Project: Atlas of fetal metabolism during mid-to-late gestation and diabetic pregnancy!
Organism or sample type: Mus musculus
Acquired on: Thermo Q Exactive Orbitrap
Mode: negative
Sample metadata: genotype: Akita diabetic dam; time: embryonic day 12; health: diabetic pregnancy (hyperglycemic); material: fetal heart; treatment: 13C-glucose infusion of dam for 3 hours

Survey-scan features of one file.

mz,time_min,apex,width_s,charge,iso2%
301.1191,4.07,2.3e4,32,-,-
165.9969,4.07,1.9e4,25,-,-
425.0127,4.07,1.9e4,28,-,-
148.0603,4.12,2.9e5,38,-,-
82.9528,4.12,1.8e5,22,-,-
327.0230,4.12,1.8e5,22,1,29
410.0868,4.12,1.6e5,28,1,20
183.0417,4.12,1.4e5,44,-,-
79.9556,4.12,7.6e4,38,-,-
182.8969,4.12,7.0e4,76,-,-
440.0972,4.12,5.5e4,31,-,-
460.1751,4.12,4.8e4,57,-,-
425.1197,4.12,4.8e4,28,-,-
338.0364,4.12,4.8e4,35,-,-
271.0392,4.12,3.9e4,28,-,-
199.9987,4.12,3.9e4,25,-,-
372.0371,4.12,3.9e4,44,-,-
178.0421,4.12,3.7e4,25,-,-
103.0109,4.12,3.6e4,35,-,-
164.0474,4.12,3.2e4,22,-,-
163.0389,4.12,2.6e4,25,-,-
149.0441,4.12,2.6e4,67,-,-
427.1113,4.12,2.4e4,28,-,-
178.0089,4.12,2.4e4,19,-,-
615.1023,4.12,2.2e4,19,-,-
434.1405,4.12,2.1e4,16,-,-
168.0573,4.12,2.1e4,64,-,-
105.9346,4.12,2.0e4,38,-,-
94.9916,4.12,2.0e4,13,-,-
305.0363,4.12,1.8e4,13,-,-
245.0773,4.17,2.0e5,34,1,-
215.1281,4.17,1.9e5,57,1,-
422.0867,4.17,1.4e5,28,1,-
408.1405,4.17,1.2e5,28,1,-
279.0386,4.17,6.1e4,34,-,-
103.0497,4.17,5.5e4,35,-,-
84.9499,4.17,5.2e4,22,-,-
147.0439,4.17,5.1e4,35,-,-
300.1237,4.17,4.9e4,51,-,-
301.1400,4.17,3.8e4,70,-,-
120.0653,4.17,3.4e4,41,-,-
425.0963,4.17,3.4e4,22,-,-
164.0925,4.17,3.1e4,19,-,-
389.1050,4.17,2.8e4,25,-,-
189.0031,4.17,2.6e4,51,-,-
392.1381,4.17,2.5e4,22,-,-
184.8933,4.17,2.5e4,184,-,-
110.0346,4.17,2.4e4,38,-,-
243.0616,4.23,2.8e5,38,1,-
92.0560,4.23,1.3e5,13,-,-
164.0342,4.23,7.2e4,38,-,-
150.0218,4.23,7.2e4,38,-,-
185.5143,4.23,6.1e4,44,-,-
350.1088,4.23,6.0e4,41,-,-
199.0378,4.23,5.3e4,38,-,-
180.0326,4.23,5.2e4,38,-,-
193.0497,4.23,3.8e4,44,-,-
130.9299,4.23,3.6e4,120,-,-
204.0505,4.23,3.4e4,28,-,-
261.0214,4.23,2.9e4,22,-,-
94.9893,4.23,2.8e4,229,-,-
198.0147,4.23,2.2e4,19,-,-
312.0107,4.23,1.5e4,13,-,-
89.0268,4.28,2.8e5,28,-,-
239.0394,4.28,1.5e5,35,-,-
233.0831,4.28,1.4e5,25,-,-
265.0439,4.28,6.6e4,31,-,-
454.1493,4.28,6.3e4,35,-,-
103.0270,4.28,5.3e4,41,-,-
328.0448,4.28,4.7e4,38,-,-
263.0939,4.28,4.3e4,29,-,-
110.0234,4.28,3.9e4,44,-,-
317.0168,4.28,3.7e4,31,-,-
238.0432,4.28,3.5e4,32,-,-
279.1249,4.28,3.0e4,16,-,-
85.0030,4.28,2.8e4,159,-,-
263.1245,4.28,2.8e4,22,-,-
231.0868,4.28,2.1e4,38,-,-
266.0102,4.28,2.1e4,86,-,-
92.0570,4.33,2.2e5,16,-,-
189.0543,4.33,2.0e5,28,-,-
92.0102,4.33,2.0e5,19,-,-
193.0610,4.33,1.2e5,28,-,-
182.9884,4.33,1.1e5,51,-,-
90.0290,4.33,9.3e4,25,-,-
71.0125,4.33,9.2e4,67,-,-
157.0119,4.33,8.2e4,25,-,-
404.1303,4.33,7.2e4,31,-,-
201.0567,4.33,6.7e4,25,-,-
79.9556,4.33,6.1e4,19,-,-
236.0931,4.33,5.3e4,22,-,-
93.0340,4.33,4.9e4,19,-,-
91.0067,4.33,4.7e4,32,-,-
346.1185,4.33,4.7e4,25,-,-
174.0397,4.33,3.6e4,51,-,-
232.0867,4.33,3.4e4,22,-,-
133.0301,4.33,3.2e4,25,-,-
382.0529,4.33,3.1e4,25,-,-
375.1591,4.33,2.2e4,28,-,-
197.0048,4.33,2.0e4,22,-,-
89.0276,4.38,1.7e5,25,-,-
89.0297,4.38,1.6e5,22,-,-
270.9751,4.38,8.9e4,28,-,-
137.0231,4.38,8.4e4,25,-,-
154.0246,4.38,7.2e4,35,-,-
126.0296,4.38,5.3e4,31,-,-
413.1672,4.38,5.2e4,35,-,-
115.0193,4.38,4.8e4,28,-,-
448.1751,4.38,4.7e4,63,-,-
159.0288,4.38,4.1e4,44,-,-
192.0652,4.38,3.6e4,19,-,-
269.9787,4.38,2.8e4,19,-,-
175.0238,4.38,2.7e4,32,-,-
211.0078,4.38,2.5e4,22,-,-
217.0344,4.38,2.5e4,22,-,-
246.9612,4.38,2.3e4,216,-,-
409.1133,4.38,2.1e4,50,-,-
155.0702,4.38,1.7e4,28,-,-
236.1732,4.38,1.6e4,194,-,-
89.0174,4.43,2.7e5,16,1,-
89.0119,4.43,2.6e5,41,-,-
89.0194,4.43,2.5e5,32,1,-
162.0218,4.43,2.1e5,31,-,-
288.9856,4.43,1.9e5,28,-,-
115.0023,4.43,1.1e5,16,-,-
223.0387,4.43,6.3e4,31,-,-
178.0249,4.43,6.0e4,38,-,-
287.9894,4.43,5.5e4,28,-,-
171.0037,4.43,5.0e4,44,-,-
253.0859,4.43,4.5e4,171,-,-
210.0434,4.43,4.4e4,28,-,-
125.0231,4.43,4.1e4,38,-,-
193.0709,4.43,4.0e4,35,-,-
154.9461,4.43,3.6e4,57,-,-
390.1151,4.43,3.2e4,12,-,-
231.1231,4.43,2.9e4,41,-,-
192.9972,4.43,2.8e4,28,-,-
406.0920,4.43,2.7e4,22,-,-
173.9565,4.43,2.2e4,76,-,-
197.9569,4.43,2.2e4,60,-,-
89.0345,4.49,2.8e5,28,-,-
172.9569,4.49,2.0e5,108,-,-
89.0185,4.49,1.6e5,35,-,-
172.0604,4.49,1.5e5,35,-,-
226.0826,4.49,1.1e5,28,-,-
176.0455,4.49,1.0e5,35,-,-
92.0389,4.49,9.0e4,28,-,-
174.0761,4.49,7.2e4,31,-,-
291.9958,4.49,5.5e4,28,-,-
243.1232,4.49,5.2e4,47,-,-
304.0520,4.49,3.9e4,16,-,-
142.9949,4.49,3.9e4,32,-,-
130.0906,4.49,3.7e4,32,-,-
343.0627,4.49,3.6e4,22,-,-
213.1125,4.49,3.5e4,50,-,-
149.0548,4.49,3.2e4,22,-,-
142.0861,4.49,2.6e4,111,-,-
386.1814,4.49,2.2e4,22,-,-
181.0166,4.49,2.1e4,16,-,-
130.0959,4.49,1.9e4,13,-,-
120.0441,4.49,1.8e4,41,-,-
224.0217,4.54,2.5e5,22,-,-
89.0104,4.54,1.7e5,28,-,-
92.0563,4.54,1.2e5,16,-,-
339.0496,4.54,1.1e5,13,-,-
219.0767,4.54,7.3e4,28,-,-
130.1017,4.54,5.9e4,38,-,-
92.0377,4.54,4.8e4,41,-,-
268.9457,4.54,3.8e4,19,-,-
182.9966,4.54,3.8e4,95,-,-
118.0497,4.54,3.7e4,82,-,-
99.0058,4.54,3.1e4,82,-,-
169.0860,4.54,2.7e4,66,-,-
131.0831,4.54,2.4e4,32,-,-
91.0414,4.54,2.4e4,28,-,-
179.0549,4.54,2.4e4,41,-,-
130.1059,4.54,1.8e4,29,-,-
134.9719,4.54,1.6e4,69,-,-
116.0340,4.59,2.3e5,54,-,-
158.1174,4.59,2.0e5,35,-,-
89.0160,4.59,1.6e5,44,-,-
207.0766,4.59,1.6e5,22,-,-
270.1015,4.59,1.4e5,26,-,-
396.0711,4.59,1.1e5,16,-,-
348.0907,4.59,1.0e5,26,-,-
197.0211,4.59,7.8e4,32,-,-
124.0060,4.59,4.4e4,25,-,-
224.0919,4.59,3.1e4,47,-,-
325.9671,4.59,3.1e4,16,-,-
306.0677,4.59,2.9e4,13,-,-
147.0480,4.59,2.9e4,22,-,-
372.1043,4.59,2.5e4,19,-,-
160.9482,4.59,2.5e4,60,-,-
144.0442,4.59,2.4e4,16,-,-
362.0770,4.59,1.9e4,25,-,-
78.9941,4.59,1.8e4,22,-,-
245.1389,4.59,1.7e4,41,-,-
160.0967,4.65,2.4e5,35,1,-
103.0136,4.65,2.2e5,32,-,-
204.0869,4.65,1.9e5,35,-,-
